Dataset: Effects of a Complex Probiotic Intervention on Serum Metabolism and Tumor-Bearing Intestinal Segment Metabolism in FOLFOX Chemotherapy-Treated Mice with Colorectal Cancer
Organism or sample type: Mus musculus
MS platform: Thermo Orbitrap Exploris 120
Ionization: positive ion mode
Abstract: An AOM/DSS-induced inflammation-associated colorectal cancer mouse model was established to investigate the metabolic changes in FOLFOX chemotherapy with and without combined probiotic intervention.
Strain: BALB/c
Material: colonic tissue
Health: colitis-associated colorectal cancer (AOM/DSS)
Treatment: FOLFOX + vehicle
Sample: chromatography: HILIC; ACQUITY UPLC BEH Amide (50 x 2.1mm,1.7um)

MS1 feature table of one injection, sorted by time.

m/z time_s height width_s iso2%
289.041 71 6.1e5 8 -
442.059 71 4.7e5 8 -
656.069 71 4.3e5 6 -
821.070 71 3.6e5 8 -
395.047 71 3.5e5 7 -
344.041 71 3.4e5 8 -
450.047 71 3.4e5 8 -
503.051 71 3.0e5 8 -
664.057 71 2.8e5 6 -
232.043 71 2.7e5 9 -
79.896 71 1.8e5 8 -
982.075 71 1.2e5 7 -
257.113 71 1.1e5 5 -
715.129 71 1.1e5 5 -
505.048 71 1.0e5 7 -
158.096 71 9.8e4 52 -
194.070 71 9.6e4 8 -
78.564 71 9.6e4 7 -
473.553 71 9.3e4 4 -
607.060 71 6.7e5 6 -
393.050 71 6.7e5 9 -
875.071 71 6.5e5 7 -
609.057 71 3.7e5 7 -
1113.585 71 2.1e5 5 81
472.555 71 1.5e5 4 -
611.054 71 1.4e5 6 -
1111.590 71 1.2e5 5 -
869.080 71 1.1e5 5 -
471.556 71 1.0e5 5 -
875.570 71 1.0e5 7 -
291.038 72 1.0e5 7 -
713.567 72 9.0e4 6 -
173.085 73 1.8e5 54 -
126.022 74 1.1e5 3 -
1192.091 75 1.3e6 3 -
1194.089 75 1.2e6 7 -
181.037 75 1.2e6 9 -
1196.086 75 1.1e6 7 -
119.035 75 8.4e5 6 -
1198.082 75 8.4e5 3 -
1190.094 75 7.7e5 7 -
154.072 75 5.2e5 3 -
745.092 75 3.9e5 11 -
819.072 75 3.8e5 8 -
227.970 75 3.4e5 3 -
110.035 75 3.1e5 3 -
1188.097 75 2.8e5 7 -
739.987 75 2.4e5 3 -
343.005 75 2.1e5 3 -
366.081 75 1.8e5 3 -
243.944 75 1.8e5 3 -
211.996 75 1.6e5 3 -
452.394 75 1.6e5 66 -
183.996 75 1.3e5 2 -
815.078 75 1.3e5 7 -
141.067 75 1.3e5 5 -
207.072 75 1.2e5 3 -
210.134 75 7.1e5 7 -
200.078 75 4.2e5 4 -
628.194 75 4.2e5 9 -
115.063 75 3.9e5 4 -
168.051 75 3.2e5 4 -
738.087 75 2.8e5 3 -
482.405 75 2.6e5 39 -
570.457 75 2.5e5 19 -
740.085 75 2.5e5 4 -
742.084 75 2.1e5 5 -
160.060 75 1.8e5 34 -
736.089 75 1.7e5 3 -
364.084 75 1.3e5 4 -
345.002 75 1.3e5 10 -
778.230 75 1.3e5 10 -
735.106 75 1.0e5 3 -
636.314 75 9.2e4 6 -
196.983 76 1.5e6 5 10
311.040 76 9.8e5 5 -
227.125 76 9.1e5 4 -
212.957 76 8.2e5 5 -
235.107 76 6.2e5 17 -
724.527 76 4.6e5 10 -
218.081 76 4.3e5 13 -
277.062 76 4.1e5 3 -
261.088 76 3.7e5 3 -
299.044 76 3.3e5 3 -
236.018 76 3.1e5 8 -
347.008 76 3.1e5 4 -
152.022 76 3.0e5 7 -
748.527 76 3.0e5 11 -
467.069 76 3.0e5 3 -
750.542 76 2.8e5 13 -
540.447 76 2.5e5 60 -
507.034 76 2.2e5 3 -
175.999 76 2.2e5 9 -
251.101 76 2.2e5 3 -
404.142 76 2.1e5 4 -
352.165 76 2.0e5 3 -
160.024 76 1.9e5 9 -
796.524 76 1.9e5 9 -
232.960 76 1.9e5 4 -
183.101 76 1.8e5 11 -
510.451 76 1.7e5 5 -
297.126 76 1.7e5 5 -
512.139 76 1.3e5 3 -
214.956 76 1.2e5 3 -
176.071 76 1.2e5 12 -
772.525 76 1.2e5 7 -
349.005 76 1.1e5 3 -
556.441 76 1.1e5 20 -
469.065 76 1.1e5 3 -
617.330 76 1.1e5 5 -
272.086 76 1.1e5 3 -
512.415 76 1.1e5 20 -
158.060 76 1.0e5 27 -
770.605 76 9.8e4 16 -
792.551 76 9.8e4 9 -
157.076 76 9.6e4 6 -
415.208 76 9.1e4 5 -
181.009 77 1.3e6 6 -
137.036 77 1.2e6 6 -
279.170 77 7.0e5 6 -
248.124 77 6.2e5 6 -
137.033 77 4.6e5 7 -
137.060 77 4.3e5 5 -
286.080 77 3.9e5 5 -
282.982 77 3.7e5 3 -
136.048 77 3.4e5 4 -
331.030 77 3.1e5 5 -
780.551 77 2.6e5 19 -
438.126 77 2.5e5 3 -
257.061 77 2.4e5 2 -
832.583 77 2.4e5 17 -
572.334 77 1.9e5 5 -
438.379 77 1.7e5 57 -
442.931 77 1.6e5 3 -
752.557 77 1.6e5 17 -
267.008 77 1.5e5 6 -
774.542 77 1.4e5 10 -
195.099 77 1.3e5 14 -
824.555 77 1.3e5 5 -
503.274 77 1.0e5 10 -
270.966 77 1.0e5 8 -
744.552 77 9.7e4 8 -
746.509 77 9.5e4 7 -
231.058 77 6.8e5 47 -
809.587 77 3.3e5 12 -
251.996 77 2.7e5 7 -
830.565 77 1.0e5 10 -
201.087 77 1.0e5 5 -
764.522 77 9.8e4 21 -
757.555 77 9.1e4 21 -
129.066 78 5.4e5 13 -
240.095 78 4.3e5 5 -
218.113 78 3.3e5 5 -
558.319 78 2.4e5 5 -
804.551 78 2.1e5 7 -
508.436 78 1.6e5 6 -
504.404 79 4.5e5 5 -
256.069 79 3.4e5 6 -
179.081 79 2.2e5 55 -
220.096 79 2.1e5 7 -
484.436 79 2.0e5 6 -
223.094 79 1.5e5 10 -
137.021 79 1.3e5 10 -
506.420 79 9.2e4 5 -
586.350 79 9.2e4 5 -
258.108 79 5.9e5 5 -
371.167 79 3.7e5 4 -
296.063 79 2.2e5 4 -
280.090 79 2.2e5 6 -
394.147 79 1.9e5 5 -
690.293 79 1.8e5 5 -
241.129 79 1.7e5 7 -
466.389 79 1.5e5 7 -
550.350 79 1.5e5 5 -
712.274 79 9.7e4 4 -
508.339 79 9.3e4 5 -
561.356 80 7.4e5 5 -
482.422 80 7.2e5 5 -
674.319 80 4.0e5 6 -
702.213 80 3.7e5 4 49
776.232 80 2.3e5 9 -
850.250 80 1.3e5 9 -
510.355 80 1.2e5 7 -
218.092 80 1.1e5 28 -
319.227 80 1.1e5 5 -
393.204 80 1.1e5 4 -
576.269 80 1.0e5 5 -
249.084 80 9.1e4 13 -
538.281 81 1.0e6 4 -
554.255 81 9.3e5 5 15
516.299 81 8.2e5 5 -
480.277 81 6.9e5 4 -
554.287 81 6.0e5 5 -
498.288 81 5.3e5 4 -
576.237 81 3.9e5 5 -
554.176 81 2.8e5 4 -
377.230 81 2.5e5 5 -
560.262 81 2.5e5 4 -
629.195 81 2.5e5 4 -
583.339 81 2.2e5 5 -
